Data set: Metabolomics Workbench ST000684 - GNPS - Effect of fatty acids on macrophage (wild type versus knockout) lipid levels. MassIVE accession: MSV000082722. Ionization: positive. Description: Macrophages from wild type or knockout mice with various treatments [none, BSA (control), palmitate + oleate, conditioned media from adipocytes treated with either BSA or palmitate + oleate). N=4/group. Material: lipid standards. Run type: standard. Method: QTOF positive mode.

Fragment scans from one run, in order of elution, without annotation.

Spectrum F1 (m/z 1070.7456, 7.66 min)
strong (>30%): 663.4539
medium (5-30%): 607.3849 680.4814

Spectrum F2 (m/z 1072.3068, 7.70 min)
strong (>30%): 1072.3081
medium (5-30%): 355.0705 371.1009 429.0886 445.1206 503.1074 1037.2650
weak (<5%): 207.0317 221.0839 223.0626 266.9987 281.0506 297.0826 341.0184 415.0365 519.1410 577.1270 799.1868 815.2098 1021.2412

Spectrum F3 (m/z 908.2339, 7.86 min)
strong (>30%): 908.2348
medium (5-30%): 281.0520 341.0184 355.0685 371.1001 429.0909 445.1192
weak (<5%): 207.0327 223.0605 267.0005 297.0829 415.0430 503.1098 519.1390 521.1129

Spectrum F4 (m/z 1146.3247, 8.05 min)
strong (>30%): 1146.3258
medium (5-30%): 355.0703 371.1014 429.0886 445.1198 1111.2898
weak (<5%): 221.0840 223.0629 266.9989 281.0508 295.1036 297.0819 341.0179 415.0362 503.1076 519.1389 577.1249 651.1436 741.1936 873.2025 889.2318 1095.2578

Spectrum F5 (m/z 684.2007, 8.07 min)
strong (>30%): 684.2035
medium (5-30%): 341.0175 355.0698 429.0892
weak (<5%): 147.0647 207.0324 221.0839 266.9997 281.0516 295.1027 400.9851 489.0569

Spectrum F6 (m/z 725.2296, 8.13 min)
strong (>30%): 335.1247 413.2657 665.4597 725.2288
medium (5-30%): 59.0634 447.3341 497.2786 553.3482 608.4099 609.4089 664.9320 665.0139 707.1635 708.5008
weak (<5%): 301.1342 335.2612 441.2087 458.1181 473.0526 496.2618 608.3848 638.4863 648.0279 664.4480 665.0885 665.3797 690.4987 694.1492

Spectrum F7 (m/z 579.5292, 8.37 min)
strong (>30%): 301.1404 579.5317

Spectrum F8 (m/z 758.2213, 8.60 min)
strong (>30%): 758.2201
medium (5-30%): 281.0506 341.0174 429.0883 503.1046
weak (<5%): 147.0654 207.0313 221.0834 266.9976 295.1040 326.9654 355.0694 415.0360 741.1943

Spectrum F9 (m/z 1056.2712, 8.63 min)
strong (>30%): 1056.2745
medium (5-30%): 355.0699 371.1010 429.0882 445.1207
weak (<5%): 223.0641 266.9980 281.0523 297.0826 341.0190 503.1073 519.1398 593.1511

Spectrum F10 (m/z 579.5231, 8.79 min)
strong (>30%): 301.1411

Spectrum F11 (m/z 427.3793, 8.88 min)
strong (>30%): 185.1168 383.1820
medium (5-30%): 88.1123 105.0291 139.1120 149.0176 297.2419 301.1422 315.2554 323.0063 323.0396 338.8561 341.1359 366.9587
weak (<5%): 59.0614 102.1285 121.1011 203.1313 367.0358

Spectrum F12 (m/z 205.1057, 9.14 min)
strong (>30%): 149.0222
medium (5-30%): 121.0282 122.9405 163.9678
weak (<5%): 119.9789
